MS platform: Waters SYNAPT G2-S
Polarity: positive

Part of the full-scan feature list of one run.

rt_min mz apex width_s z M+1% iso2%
14.23 1098.958 1.3e3 10 - - -
14.23 1098.597 1.2e3 12 - - -
14.23 1182.082 1.2e3 4 - - -
14.23 1049.747 1.2e3 13 - - -
14.23 1169.629 1.1e3 12 - - -
14.25 984.908 2.9e3 10 - - -
14.25 145.035 2.8e3 26 - - -
14.25 1112.205 2.7e3 13 - - -
14.25 984.960 2.4e3 13 - - -
14.25 1099.136 2.1e3 9 1 88 81
14.25 935.563 2.1e3 12 1 53 -
14.25 104.009 2.0e3 26 - - -
14.25 1050.577 2.0e3 11 - - -
14.25 984.223 2.0e3 12 1 57 -
14.25 983.962 1.9e3 12 - - -
14.25 1181.772 1.9e3 14 - - -
14.25 1040.066 1.8e3 15 3 96 -
14.25 1040.574 1.8e3 8 - - -
14.25 1040.457 1.6e3 13 - - -
14.25 1050.475 1.5e3 7 - - -
14.25 1167.890 1.4e3 11 2 123 -
14.25 1036.625 1.4e3 10 3 109 -
14.25 1038.129 1.4e3 11 3 228 -
14.25 1097.611 1.3e3 8 - - -
14.25 1166.517 1.3e3 9 2 79 -
14.25 1040.471 1.3e3 10 - - -
14.25 935.470 1.3e3 8 3 173 -
14.25 1167.955 1.3e3 13 2 129 -
14.25 1036.739 1.3e3 9 3 104 -
14.25 984.478 1.1e3 9 3 241 -
14.25 1037.016 1.1e3 14 3 114 -
14.25 982.912 1.1e3 7 - - -
14.27 935.615 2.9e3 12 - - -
14.27 984.697 2.6e3 9 1 62 -
14.27 158.003 2.5e3 24 - - -
14.27 1100.840 2.4e3 15 - - -
14.27 1099.898 2.3e3 13 1 94 -
14.27 935.516 2.3e3 13 - - -
14.27 984.018 2.2e3 12 - - -
14.27 1100.787 2.2e3 19 - - -
14.27 1099.831 2.1e3 11 - - -
14.27 1039.237 2.1e3 12 3 149 -
14.27 1098.841 2.1e3 9 - - -
14.27 1100.773 2.0e3 18 - - -
14.27 891.204 2.0e3 8 - - -
14.27 1039.740 2.0e3 17 2 69 -
14.27 934.760 1.9e3 8 2 72 -
14.27 891.108 1.9e3 14 - - -
14.27 1100.697 1.9e3 8 2 73 -
14.27 984.591 1.9e3 13 - - -
14.27 1099.373 1.9e3 8 - - -
14.27 1168.203 1.8e3 9 1 114 64
14.27 1100.187 1.8e3 14 3 117 -
14.27 982.273 1.8e3 7 - - -
14.27 1101.542 1.8e3 12 - - -
14.27 1038.851 1.8e3 15 3 106 -
14.27 983.858 1.7e3 12 - - -
14.27 890.537 1.7e3 11 - - -
14.27 890.728 1.7e3 8 3 95 -
14.27 1039.115 1.7e3 14 3 180 -
14.27 984.544 1.7e3 8 1 99 -
14.27 1039.542 1.7e3 12 - - -
14.27 1098.423 1.7e3 5 1 104 -
14.27 934.863 1.6e3 16 2 107 -
14.27 934.664 1.6e3 14 - - -
14.27 1098.899 1.5e3 14 - - -
14.27 891.159 1.5e3 20 - - -
14.27 1099.021 1.5e3 11 - - -
14.27 890.300 1.4e3 7 - - -
14.27 1101.256 1.3e3 6 - - -
14.27 850.693 1.3e3 9 - - -
14.27 1097.672 1.3e3 6 - - -
14.27 1097.777 1.2e3 19 - - -
14.27 983.647 1.2e3 8 - - -
14.27 936.316 1.1e3 12 - - -
14.27 1038.664 1.1e3 8 3 173 -
14.29 1100.661 2.9e3 13 1 62 -
14.29 1099.602 2.8e3 8 1 100 76
14.29 984.856 2.8e3 13 1 56 -
14.29 1100.427 2.8e3 12 1 54 -
14.29 241.884 2.6e3 18 - - -
14.29 984.750 2.5e3 19 - - -
14.29 984.009 2.5e3 11 1 98 -
14.29 1100.366 2.4e3 11 1 59 -
14.29 1039.291 2.4e3 16 3 130 -
14.29 1169.396 2.4e3 10 - - -
14.29 1100.017 2.3e3 13 1 70 -
14.29 934.813 2.1e3 13 - - -
14.29 984.170 2.1e3 13 1 88 -
14.29 1038.399 2.1e3 14 3 100 -
14.29 1100.625 2.1e3 6 2 84 -
14.29 933.262 2.0e3 10 - - -
14.29 1097.721 2.0e3 10 - - -
14.29 984.382 2.0e3 10 - - -
14.29 1100.255 1.9e3 10 3 147 -
14.29 1097.847 1.8e3 11 - - -
14.29 984.489 1.8e3 15 1 93 -
14.29 985.122 1.8e3 16 - - -
14.29 1099.300 1.8e3 17 - - -
14.29 983.801 1.8e3 13 - - -
14.29 985.070 1.8e3 16 - - -
14.29 984.436 1.8e3 13 - - -
14.29 1099.961 1.8e3 14 3 143 -
14.29 1098.781 1.7e3 14 - - -
14.29 982.382 1.7e3 10 - - -
14.29 1038.016 1.6e3 12 2 143 -
14.29 984.067 1.6e3 18 - - -
14.29 984.282 1.6e3 14 - - -
14.29 850.740 1.6e3 11 - - -
14.29 1101.717 1.6e3 13 - - -
14.29 891.254 1.6e3 7 - - -
14.29 1099.315 1.5e3 11 3 143 -
14.29 982.486 1.5e3 8 - - -
14.29 1099.450 1.5e3 11 3 169 -
14.29 983.222 1.4e3 14 - - -
14.29 1169.700 1.4e3 5 2 85 -
14.29 1168.641 1.4e3 14 2 139 -
14.29 933.369 1.4e3 6 - - -
14.29 1097.895 1.3e3 6 - - -
14.29 1097.585 1.3e3 10 2 89 -
14.29 1100.813 1.1e3 11 - - -
14.29 1101.189 1.1e3 14 - - -
14.31 1169.015 2.4e3 10 2 89 -
14.31 1100.313 2.1e3 12 - - -
14.31 1036.850 1.8e3 14 - - -
14.31 1037.627 1.6e3 19 - - -
14.31 935.067 1.5e3 13 - - -
14.36 439.146 1.3e3 10 - - -
14.36 425.130 8.8e2 9 - - -
14.39 154.990 1.8e3 25 - - -
14.39 453.128 4.2e2 9 - - -
14.42 227.175 2.1e3 35 1 15 -
14.42 453.343 5.9e2 20 - - -
14.42 182.985 4.8e2 7 - - -
14.42 260.887 4.1e2 22 - - -
14.42 223.988 4.0e2 14 - - -
14.44 126.955 2.0e3 27 - - -
14.44 129.953 1.5e3 28 - - -
14.44 101.950 1.3e3 8 - - -
14.44 111.984 1.1e3 26 - - -
14.44 142.976 8.9e2 7 - - -
14.44 215.125 8.2e2 19 - - -
14.44 320.874 6.5e2 4 - - -
14.44 755.118 5.4e2 11 2 126 -
14.44 110.961 4.2e2 25 - - -
14.44 264.880 3.2e2 4 - - -
14.46 231.898 7.4e2 25 - - -
14.46 755.871 4.9e2 12 - - -
14.46 135.926 4.9e2 11 - - -
14.46 248.858 4.6e2 9 - - -
14.46 210.942 4.1e2 11 - - -
14.46 212.881 3.7e2 20 - - -
14.46 230.143 3.4e2 14 - - -
14.46 153.959 3.3e2 28 - - -
14.46 254.914 3.2e2 9 - - -
14.46 173.973 3.0e2 22 - - -
14.46 615.082 2.9e2 8 - - -
14.46 171.099 2.8e2 18 - - -
14.46 124.087 2.6e2 6 - - -
14.46 114.956 2.6e2 15 - - -
14.47 475.325 9.9e2 22 - - -
14.47 150.112 7.4e2 19 - - -
14.47 145.930 5.3e2 21 - - -
14.47 132.960 3.7e2 15 - - -
14.47 370.835 3.6e2 23 - - -
14.47 300.875 3.4e2 6 - - -
14.47 166.944 2.7e2 8 - - -
14.47 220.918 2.3e2 6 - - -
14.47 349.183 2.2e2 8 - - -
14.49 262.857 1.1e3 32 - - -
14.49 172.977 1.0e3 35 - - -
14.49 237.864 9.6e2 12 - - -
14.49 226.910 6.7e2 12 - - -
14.49 265.131 6.1e2 29 - - -
14.49 291.862 5.1e2 14 - - -
14.49 253.836 5.1e2 13 - - -
14.49 248.931 4.9e2 26 - - -
14.49 296.859 4.6e2 10 - - -
14.49 267.855 3.8e2 10 - - -
14.49 239.861 3.4e2 9 - - -
14.49 150.930 3.2e2 9 - - -
14.49 331.814 2.8e2 8 - - -
14.49 315.842 2.7e2 14 - - -
14.49 185.885 2.6e2 12 - - -
14.49 105.955 2.5e2 23 - - -
14.49 255.877 2.5e2 15 - - -
14.49 185.114 2.4e2 13 - - -
14.51 293.855 2.4e3 12 1 29 30
14.51 130.933 1.3e3 13 - - -
14.51 149.940 1.2e3 12 - - -
14.51 172.957 1.1e3 13 - - -
14.51 148.933 8.7e2 13 - - -
14.51 265.859 6.3e2 13 - - -
14.51 255.832 5.7e2 8 - - -
14.51 153.982 5.1e2 17 - - -
14.51 174.954 4.7e2 11 - - -
14.51 151.939 3.9e2 9 - - -
14.51 398.759 3.3e2 9 - - -
14.51 129.934 3.0e2 7 - - -
14.51 228.908 3.0e2 6 - - -
14.51 487.918 2.9e2 5 - - -
14.51 252.830 2.7e2 8 - - -
14.51 139.924 2.5e2 6 - - -
14.51 148.943 2.4e2 5 - - -
14.51 120.966 2.3e2 10 - - -
14.51 369.754 2.2e2 6 - - -
14.51 191.956 2.0e2 6 - - -
14.52 249.157 2.2e3 35 1 18 -
14.52 169.977 9.5e2 24 - - -
14.52 172.862 6.2e2 26 - - -
14.52 382.788 5.1e2 13 - - -
14.52 283.825 4.0e2 9 - - -
14.52 476.328 3.2e2 14 - - -
14.52 249.970 3.1e2 13 - - -
14.52 481.974 2.4e2 8 - - -
14.54 246.935 6.5e2 27 - - -
14.54 210.941 4.8e2 21 - - -
14.54 145.989 2.5e2 21 - - -
14.54 147.963 2.2e2 22 - - -
14.57 137.988 1.3e3 26 - - -
14.57 233.075 2.1e2 9 - - -
14.57 271.892 1.8e2 11 - - -
14.59 453.784 9.3e2 27 1 24 -
14.59 106.979 3.6e2 22 - - -
14.59 233.910 2.5e2 13 - - -
14.59 223.920 2.5e2 9 - - -
14.59 100.113 1.9e2 9 - - -
14.59 216.865 1.9e2 8 - - -
14.60 263.865 2.8e2 11 - - -
14.60 335.859 2.3e2 18 - - -
14.60 451.791 2.2e2 12 - - -
14.60 260.862 2.1e2 22 - - -
14.62 210.948 4.0e2 11 - - -
14.62 132.971 2.1e2 20 - - -
14.62 341.842 1.8e2 11 - - -
14.64 289.904 6.9e2 23 - - -
14.64 156.966 3.2e2 16 - - -
14.64 454.348 2.3e2 5 - - -
14.64 124.087 2.3e2 20 - - -
14.64 193.940 1.9e2 12 - - -
14.64 270.911 1.6e2 8 - - -
14.64 142.984 1.6e2 16 - - -
14.64 225.888 1.6e2 10 - - -
14.65 226.392 1.9e2 11 - - -
14.65 464.010 1.8e2 17 - - -
14.65 232.868 1.7e2 8 - - -
14.65 165.922 1.5e2 9 - - -
14.67 207.973 2.2e2 21 - - -
14.67 208.913 2.0e2 15 - - -
14.67 379.786 1.9e2 8 - - -
14.67 361.820 1.8e2 6 - - -
14.69 219.927 2.3e2 18 - - -
14.69 208.883 1.9e2 24 - - -
14.71 206.927 4.1e2 27 - - -
14.71 174.984 2.2e2 22 - - -
14.71 299.912 1.8e2 18 - - -
14.71 136.931 1.6e2 7 - - -
14.71 115.979 1.6e2 10 - - -
14.71 351.793 1.4e2 8 - - -
14.73 453.346 2.2e2 9 - - -
14.73 217.902 2.1e2 14 - - -
14.73 274.897 1.8e2 8 - - -
14.73 186.928 1.7e2 7 - - -
14.73 308.847 1.4e2 9 - - -
14.75 220.904 2.1e2 12 - - -
14.75 197.892 1.7e2 11 - - -
14.75 271.894 1.6e2 12 - - -
14.75 131.086 1.3e2 7 - - -
14.75 254.948 1.2e2 6 - - -
14.77 229.887 1.6e2 8 - - -
14.77 211.894 1.4e2 15 - - -
14.77 172.997 1.1e2 6 - - -
14.78 214.916 4.4e2 14 - - -
14.78 347.817 2.8e2 26 - - -
14.78 363.790 2.7e2 26 - - -
14.78 219.951 1.7e2 13 - - -
14.78 100.112 1.4e2 11 - - -
14.78 259.867 1.3e2 16 - - -
14.80 296.904 2.1e2 12 - - -
14.80 173.931 1.0e2 7 - - -
14.82 277.861 1.4e2 8 - - -
14.82 237.869 1.3e2 7 - - -
14.83 288.921 1.4e2 9 - - -
14.83 254.914 1.4e2 9 - - -
14.83 259.962 1.2e2 9 - - -
14.83 255.880 1.2e2 8 - - -
14.86 331.847 1.8e2 6 - - -
14.86 287.922 1.7e2 6 - - -
14.86 211.929 1.6e2 17 - - -
14.88 265.860 1.5e2 7 - - -
14.88 319.049 1.4e2 12 - - -
